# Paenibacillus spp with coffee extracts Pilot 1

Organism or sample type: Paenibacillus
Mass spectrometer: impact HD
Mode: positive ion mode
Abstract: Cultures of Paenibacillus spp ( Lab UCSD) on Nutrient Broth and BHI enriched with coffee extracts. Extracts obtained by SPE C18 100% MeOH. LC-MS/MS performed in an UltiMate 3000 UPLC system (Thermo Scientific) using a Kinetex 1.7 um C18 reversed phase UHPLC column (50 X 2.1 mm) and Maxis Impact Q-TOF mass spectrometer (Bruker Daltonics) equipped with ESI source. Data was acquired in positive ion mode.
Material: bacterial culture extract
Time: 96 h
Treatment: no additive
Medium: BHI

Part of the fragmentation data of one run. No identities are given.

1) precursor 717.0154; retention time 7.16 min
99.043 21
117.056 8
157.094 73
177.092 16
206.116 16
215.142 21
371.229 9
429.275 11
487.319 9
687.792 8
692.793 12
693.127 8
698.471 31
698.974 24
699.478 9
713.491 85
713.993 100
714.496 47
714.991 19
715.220 13
715.470 14

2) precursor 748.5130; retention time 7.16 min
702.133 1
702.471 1
719.493 50
719.995 34
720.496 11
720.996 2
746.161 2
746.495 2
746.827 1
748.514 100

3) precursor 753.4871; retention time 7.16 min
719.493 100
719.995 87
720.497 47
720.998 16
721.498 5
749.517 7
750.019 21
750.518 9
750.836 29
751.021 2
751.170 36
751.504 28
751.837 14

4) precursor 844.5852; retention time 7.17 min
117.057 1
175.106 1
719.493 2
719.994 2
720.496 1
784.859 1
785.195 1
785.529 1
785.865 1
799.536 1
799.870 1
814.556 1
815.562 1
816.066 1
819.218 1
844.585 100

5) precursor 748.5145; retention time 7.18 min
157.094 1
702.133 1
702.471 1
719.493 32
719.996 21
720.497 7
721.000 2
746.166 1
746.494 1
746.832 1
748.515 100

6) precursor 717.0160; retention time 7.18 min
99.042 18
157.094 86
158.097 11
177.093 21
206.116 20
215.142 19
429.276 16
687.458 13
687.792 13
688.126 12
698.468 40
698.969 29
699.478 12
713.493 88
713.996 100
714.498 47
714.996 24
715.217 18
715.471 15

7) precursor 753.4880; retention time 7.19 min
719.493 100
719.995 82
720.497 44
720.999 17
721.499 5
749.518 12
750.021 35
750.520 15
750.835 26
751.020 4
751.170 34
751.505 26
751.839 13

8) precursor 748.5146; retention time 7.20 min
157.093 1
719.493 17
719.995 11
720.496 4
720.998 1
746.165 1
746.495 1
746.832 1
748.514 100

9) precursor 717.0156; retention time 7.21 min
99.042 24
157.093 100
177.092 20
206.116 20
215.141 24
371.230 14
429.272 19
668.452 14
687.459 21
687.793 21
692.118 14
698.469 43
698.973 27
699.477 15
713.490 77
713.995 98
714.497 51
714.983 18
715.221 20
715.464 14

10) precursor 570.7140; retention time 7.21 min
184.864 1
570.714 100

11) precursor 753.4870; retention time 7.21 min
719.493 100
719.995 84
720.496 44
720.998 15
721.499 4
736.157 3
736.493 3
749.017 4
749.517 25
750.019 78
750.519 33
750.834 31
751.022 9
751.168 37
751.502 29
751.838 14

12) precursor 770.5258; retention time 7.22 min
157.093 1
685.438 1
686.442 1
687.453 1
712.142 1
712.477 1
712.806 1
717.151 1
717.481 1
718.486 2
718.988 1
719.491 2
719.994 1
720.488 1
721.485 1
721.819 1
722.153 1
722.480 1
741.501 1
741.822 1
750.834 3
751.169 3
751.506 2
751.839 1
766.838 1
767.146 1
767.475 2
770.527 100

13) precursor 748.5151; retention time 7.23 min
157.093 1
719.494 7
719.994 5
720.497 1
746.162 1
746.499 1
748.515 100

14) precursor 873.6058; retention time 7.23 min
719.493 2
719.993 2
748.518 2
749.016 2
749.520 1
785.194 1
792.539 1
818.882 3
819.213 3
819.549 1
819.882 1
836.567 1
843.577 3
844.077 2
844.583 41
845.086 29
845.588 12
846.087 3
848.232 1
848.570 1
848.901 1
849.233 1
873.605 100

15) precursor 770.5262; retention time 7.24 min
157.093 1
685.437 1
686.438 1
687.795 1
712.138 1
712.472 1
716.809 1
717.142 1
718.483 1
719.489 1
721.482 1
721.820 1
722.152 1
722.490 1
741.496 1
746.158 1
746.499 1
750.836 2
751.171 2
751.502 1
751.836 1
766.817 1
767.042 1
767.145 1
767.476 1
767.828 1
767.972 1
770.526 100

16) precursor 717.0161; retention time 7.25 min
99.043 25
157.093 100
215.143 32
653.434 28
668.113 25
668.447 27
687.460 64
687.794 66
688.129 43
692.123 32
692.455 31
692.793 23
697.464 40
698.135 22
698.465 59
698.975 32
713.484 72
713.993 97
714.122 24
714.453 29
714.495 25
714.971 36
715.225 31
715.472 44

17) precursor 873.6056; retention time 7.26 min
117.055 1
175.107 1
186.099 1
233.156 1
748.516 2
749.014 3
749.518 1
770.523 1
785.190 1
785.525 1
792.543 1
818.880 2
819.219 3
819.552 2
819.884 1
843.578 1
844.078 2
844.585 23
845.086 17
845.588 6
846.089 2
848.239 1
848.564 1
849.234 1
852.904 1
853.241 1
853.577 1
873.606 100

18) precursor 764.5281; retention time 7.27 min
157.093 2
685.437 2
702.140 2
702.470 3
706.805 3
707.137 2
707.471 2
719.492 3
719.997 9
720.501 7
720.999 3
721.489 2
721.817 3
722.151 2
736.157 6
736.492 7
736.826 4
737.165 2
740.827 2
741.165 2
741.492 2
741.827 2
760.844 3
761.171 6
761.505 3
762.153 2
762.490 2
764.529 100

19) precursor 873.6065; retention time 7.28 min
117.056 1
175.107 1
186.099 1
748.517 3
749.019 3
749.516 1
818.882 2
819.216 2
819.549 2
819.886 1
843.577 1
844.078 1
844.585 12
845.088 9
845.591 4
846.089 1
852.907 1
853.242 1
853.580 1
873.606 100

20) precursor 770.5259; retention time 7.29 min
157.093 1
685.437 1
707.139 1
707.470 1
712.141 1
712.474 1
716.806 1
721.484 2
721.817 3
722.157 1
722.487 1
729.732 1
740.825 1
741.498 1
741.829 1
746.170 1
746.496 1
750.834 1
751.172 1
751.503 1
755.502 1
767.144 1
767.210 1
767.479 2
767.724 1
768.157 1
768.487 1
770.526 100

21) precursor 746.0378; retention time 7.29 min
99.043 15
157.094 77
177.093 11
206.116 21
215.142 24
235.140 10
371.231 11
429.275 16
687.464 15
687.795 18
688.129 10
721.483 54
721.821 57
722.151 36
722.484 10
727.492 19
727.994 16
742.513 93
743.016 100
743.519 55
743.816 9
744.015 20
744.505 13

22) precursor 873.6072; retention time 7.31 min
117.056 1
175.107 1
186.099 1
748.517 2
749.017 2
749.518 1
818.884 2
819.218 2
819.550 1
819.885 1
843.574 1
844.078 1
844.586 5
845.089 4
845.587 2
852.905 1
853.239 1
853.577 1
873.607 100

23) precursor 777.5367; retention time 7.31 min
157.094 1
721.485 2
721.817 3
722.157 2
748.515 43
749.017 26
749.519 9
750.021 2
751.172 1
751.505 1
755.508 2
755.844 3
756.178 1
756.512 1
774.854 2
775.187 2
775.516 3
775.854 4
777.537 100

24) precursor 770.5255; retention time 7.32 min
157.093 2
215.143 1
685.438 2
687.461 1
706.803 1
707.138 1
707.470 1
712.143 1
712.474 1
712.811 1
721.485 3
721.820 3
722.153 2
722.484 1
722.822 1
740.831 1
741.169 2
741.506 1
741.828 1
742.512 1
746.495 1
746.836 1
750.832 1
767.479 2
767.810 1
767.977 1
768.226 1
770.526 100

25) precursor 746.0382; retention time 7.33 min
99.042 19
157.093 93
177.092 15
206.116 21
215.142 29
371.230 13
429.274 13
687.459 13
687.797 17
721.483 53
721.817 54
722.152 39
722.488 12
727.490 22
727.998 20
742.515 100
743.018 97
743.518 49
744.014 18
744.239 14
744.496 24

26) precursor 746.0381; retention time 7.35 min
99.043 14
157.094 87
177.092 18
206.117 17
215.142 25
429.276 12
687.459 11
687.796 23
721.487 55
721.819 63
722.156 44
722.487 17
727.491 24
727.995 14
742.515 94
743.016 100
743.520 42
744.002 16
744.244 14
744.496 15

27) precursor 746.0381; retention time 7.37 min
99.043 28
157.093 98
177.093 19
206.118 17
215.142 31
371.233 15
429.278 17
687.464 23
687.794 24
716.817 16
721.486 71
721.818 78
722.156 58
722.486 24
727.495 19
727.997 18
742.514 95
743.018 100
743.516 39
744.016 27
744.239 32
744.491 32

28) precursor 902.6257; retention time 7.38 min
117.056 1
748.515 2
749.019 2
777.538 4
778.040 3
778.544 2
789.867 1
819.216 1
821.566 3
822.068 2
838.236 2
838.565 4
838.900 4
852.907 3
853.240 4
853.578 4
853.909 2
865.584 2
872.597 5
872.926 1
873.102 3
873.607 56
874.109 47
874.610 20
875.111 5
875.610 1
899.238 1
902.627 100

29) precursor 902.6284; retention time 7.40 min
186.098 1
748.517 1
749.024 1
777.538 3
778.039 3
778.546 2
804.549 1
821.562 2
822.067 1
823.551 1
838.229 2
838.567 5
838.900 3
839.241 2
852.905 2
853.241 3
853.576 3
853.910 2
872.599 3
873.104 2
873.607 41
874.109 32
874.611 14
875.114 4
898.897 1
899.238 1
899.571 1
902.629 100

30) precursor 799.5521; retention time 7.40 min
157.093 2
736.167 1
736.494 1
736.828 1
740.832 4
741.168 6
741.499 4
741.836 2
746.165 1
746.499 1
755.248 1
755.509 3
755.842 3
756.179 2
756.522 1
770.182 3
770.520 4
770.852 2
771.192 1
774.857 3
775.189 5
775.524 4
775.854 2
776.185 1
795.554 1
796.508 1
796.839 1
799.551 100
